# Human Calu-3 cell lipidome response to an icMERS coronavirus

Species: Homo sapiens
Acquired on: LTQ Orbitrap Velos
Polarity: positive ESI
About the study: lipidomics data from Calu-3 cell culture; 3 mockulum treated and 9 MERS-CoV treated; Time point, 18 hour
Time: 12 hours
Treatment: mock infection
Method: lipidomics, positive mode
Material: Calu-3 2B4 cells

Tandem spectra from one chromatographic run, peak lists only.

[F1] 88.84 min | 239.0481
    179.0273 ... 100
    197.0410 ... 72
    138.0006 ... 62
    180.9954 ... 44
    196.0398 ... 31
    116.9681 ... 28
    162.0007 ... 28
    182.1543 ... 10
    117.9715 ... 9
    195.0367 ... 7
    180.0114 ... 7
    222.1851 ... 6
    156.0113 ... 6
    138.9849 ... 4

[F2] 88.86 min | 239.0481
    179.0426 ... 100
    197.0269 ... 44
    221.1421 ... 38
    196.1019 ... 16
    181.0164 ... 7
    222.1767 ... 7
    133.0645 ... 6
    182.1476 ... 6
    193.1771 ... 5
    177.0068 ... 5
    203.1862 ... 4

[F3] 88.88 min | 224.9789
    207.1784 ... 100
    179.1092 ... 22
    183.9041 ... 21
    165.0893 ... 19
    182.9482 ... 14
    189.1315 ... 13
    208.1353 ... 13
    167.1023 ... 13
    182.0801 ... 7
    123.1220 ... 7
    109.0957 ... 7
    155.0797 ... 6
    139.1707 ... 5
    111.0876 ... 5

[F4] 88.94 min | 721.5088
    661.4434 ... 100
    184.1478 ... 79
    703.6467 ... 72
    597.6262 ... 34
    702.7890 ... 32
    704.6562 ... 30
    538.7196 ... 30
    679.6439 ... 29
    710.6550 ... 28
    637.3763 ... 28
    639.4335 ... 27
    662.8029 ... 21
    677.6270 ... 20
    685.9004 ... 20

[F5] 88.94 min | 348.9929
    288.9826 ... 100
    184.9852 ... 59
    314.3292 ... 46
    295.2948 ... 45
    194.8598 ... 44
    189.1650 ... 42
    95.0838 ... 37
    330.2098 ... 37
    317.8703 ... 37
    230.2307 ... 36
    209.2077 ... 36

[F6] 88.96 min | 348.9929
    331.3152 ... 100
    291.1152 ... 30
    266.9763 ... 20
    289.2034 ... 19
    195.1378 ... 15
    261.2440 ... 14
    305.3388 ... 14
    223.1543 ... 11
    332.2363 ... 8
    158.9420 ... 8
    148.9611 ... 7
    187.0808 ... 7
    177.0285 ... 6
    249.1820 ... 6

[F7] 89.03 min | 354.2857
    102.9942 ... 100
    337.2211 ... 50
    174.9666 ... 47
    336.3041 ... 33
    294.1799 ... 8
    267.0952 ... 7
    319.2147 ... 4
    297.2097 ... 4

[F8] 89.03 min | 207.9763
    207.9765 ... 100
    166.0872 ... 4
    190.1238 ... 2
    134.0052 ... 2
    150.0090 ... 2
    148.1129 ... 2
    98.0960 ... 1
    156.0701 ... 1
    181.9241 ... 1
    199.0094 ... 1

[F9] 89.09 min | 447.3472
    289.1169 ... 100
    141.0501 ... 86
    307.1956 ... 34
    99.0390 ... 18
    148.9834 ... 7
    429.4382 ... 4

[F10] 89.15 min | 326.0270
    266.9899 ... 100
    224.9793 ... 78
    266.0060 ... 38
    223.9785 ... 7

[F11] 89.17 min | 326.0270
    265.9406 ... 100
    308.0536 ... 40
    266.9593 ... 38
    309.3012 ... 16
    284.2083 ... 8
    251.1402 ... 7
    244.1050 ... 6
    252.1852 ... 5
    290.2371 ... 5
    268.0291 ... 5
    241.1000 ... 5
    253.3072 ... 4

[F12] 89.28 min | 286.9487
    104.9922 ... 100
    177.0678 ... 37

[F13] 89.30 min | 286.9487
    104.9733 ... 100
    269.2486 ... 39
    229.0037 ... 21
    205.0028 ... 19
    270.1564 ... 19
    241.2835 ... 18
    227.1810 ... 17
    177.1178 ... 13
    251.1506 ... 9
    223.2320 ... 8
    261.1685 ... 7
    244.1752 ... 6
    175.1639 ... 6
    213.1024 ... 6

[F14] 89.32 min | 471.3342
    453.4712 ... 100
    397.2356 ... 48
    411.2837 ... 45
    270.2213 ... 38
    339.2137 ... 31
    287.0058 ... 29
    413.2825 ... 27
    271.2694 ... 26
    429.3020 ... 24
    412.3424 ... 24
    389.1054 ... 21
    341.3877 ... 20
    383.2733 ... 19
    387.2539 ... 19

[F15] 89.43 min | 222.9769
    205.2211 ... 100
    163.0416 ... 47
    181.0837 ... 31
    182.0484 ... 29
    207.0764 ... 22
    177.1474 ... 22
    195.2054 ... 16
    187.1644 ... 14
    165.1407 ... 13
    113.0068 ... 13
    149.1635 ... 12
    111.0543 ... 11
    206.2149 ... 10
    127.0858 ... 9

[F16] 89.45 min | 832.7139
    184.0447 ... 100
    355.1797 ... 26
    814.6075 ... 25
    815.5926 ... 21
    772.6823 ... 19
    773.7393 ... 17
    796.8123 ... 11
    746.9954 ... 10
    267.0286 ... 8
    774.5997 ... 8
    745.5990 ... 8
    647.6776 ... 7
    797.7963 ... 7
    533.5945 ... 6

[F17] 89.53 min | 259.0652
    241.1804 ... 100
    217.0894 ... 97
    242.2738 ... 63
    156.9908 ... 57
    229.2319 ... 31
    182.9659 ... 17
    231.0268 ... 17
    218.0192 ... 17
    215.0962 ... 16
    119.1611 ... 15
    120.9299 ... 15
    149.1364 ... 14
    189.1048 ... 13
    152.0104 ... 12

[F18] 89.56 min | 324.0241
    264.9613 ... 100
    263.9607 ... 75
    306.2306 ... 71
    266.0653 ... 24
    307.1917 ... 22
    305.3031 ... 16
    282.2331 ... 12
    279.3143 ... 9
    238.9890 ... 9
    211.1372 ... 8
    278.3036 ... 7
    180.0038 ... 7
    242.0357 ... 5
    215.0446 ... 5

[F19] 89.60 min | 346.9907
    329.2636 ... 100
    287.3141 ... 21
    330.2806 ... 19
    123.0956 ... 16
    289.1104 ... 15
    208.9513 ... 11
    259.2942 ... 10
    219.2263 ... 10
    265.0025 ... 9
    177.1734 ... 8
    293.2258 ... 8
    264.3289 ... 8
    224.2572 ... 7
    300.9530 ... 7

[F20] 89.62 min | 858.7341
    183.9900 ... 100
    840.8795 ... 19
    799.8974 ... 15
    773.5227 ... 13
    774.3963 ... 10
    841.8008 ... 8
    574.7924 ... 7
    776.8113 ... 6
    717.8491 ... 6
    767.2713 ... 6
    801.0357 ... 6
    498.5536 ... 5
    602.6778 ... 5
    631.9447 ... 5

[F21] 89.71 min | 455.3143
    437.3788 ... 100
    438.3753 ... 71
    395.2496 ... 52
    371.2064 ... 48
    381.3069 ... 35
    325.2126 ... 25
    397.2776 ... 24
    307.1811 ... 24
    396.1207 ... 22
    267.2424 ... 21
    329.2695 ... 21
    315.1850 ... 20
    373.1447 ... 20
    373.9916 ... 19

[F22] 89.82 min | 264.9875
    222.9772 ... 100
    264.9876 ... 82
    223.9785 ... 72
    224.9792 ... 22
    247.2429 ... 6
    221.9929 ... 4

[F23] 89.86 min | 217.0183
    199.0474 ... 100
    157.0845 ... 92
    173.0886 ... 54
    155.0298 ... 54
    111.0550 ... 20
    157.9619 ... 18
    129.9973 ... 12
    128.9516 ... 10
    71.0365 ... 7
    58.9654 ... 7
    193.0116 ... 7
    132.9849 ... 6
    175.1089 ... 5
    114.9815 ... 4

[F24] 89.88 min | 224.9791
    207.1679 ... 100
    179.0298 ... 18
    189.1498 ... 14
    208.2038 ... 13
    183.1839 ... 11
    184.0278 ... 11
    151.1382 ... 10
    165.1083 ... 10
    197.1390 ... 10
    123.1095 ... 9
    161.1424 ... 9
    191.1842 ... 7
    166.9499 ... 7
    111.1259 ... 6

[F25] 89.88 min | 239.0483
    138.0006 ... 100
    179.0274 ... 73
    197.0411 ... 69
    180.9953 ... 58
    116.9681 ... 56
    162.0007 ... 41
    196.0399 ... 32
    117.9714 ... 19
    182.1543 ... 18
    156.0114 ... 11
    138.9847 ... 11
    180.0116 ... 10
    195.0366 ... 9
    222.1855 ... 6

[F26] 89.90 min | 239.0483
    179.0331 ... 100
    221.1857 ... 38
    197.0146 ... 36
    196.0904 ... 15
    181.1657 ... 6
    198.0292 ... 6
    222.2180 ... 5
    195.0916 ... 5
    133.0345 ... 5
    182.2106 ... 4
    193.2361 ... 4

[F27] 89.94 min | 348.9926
    288.9841 ... 100
    184.9850 ... 79
    109.1020 ... 44
    296.2852 ... 41

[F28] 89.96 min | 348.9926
    331.2096 ... 100
    266.9792 ... 33
    291.2305 ... 25
    289.1003 ... 25
    305.1353 ... 24
    195.2320 ... 22
    247.0719 ... 17
    249.1592 ... 14
    307.6914 ... 14
    306.1707 ... 13
    339.9810 ... 12
    265.1814 ... 11
    261.2981 ... 11
    340.9511 ... 10

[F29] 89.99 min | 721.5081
    183.9590 ... 100
    703.5682 ... 92
    704.7293 ... 91
    663.5974 ... 57
    661.6979 ... 56
    636.6700 ... 50
    705.7252 ... 48
    637.3426 ... 39
    677.2192 ... 33
    469.4303 ... 31
    533.4766 ... 30
    185.1880 ... 30
    634.6810 ... 30
    573.3813 ... 29

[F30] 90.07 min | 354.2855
    102.9765 ... 100
    175.0388 ... 64
    337.3174 ... 40
    336.3149 ... 32
    294.0616 ... 9
    296.1974 ... 8
    295.1154 ... 8
    319.3481 ... 6
    267.0152 ... 6
    273.0862 ... 6
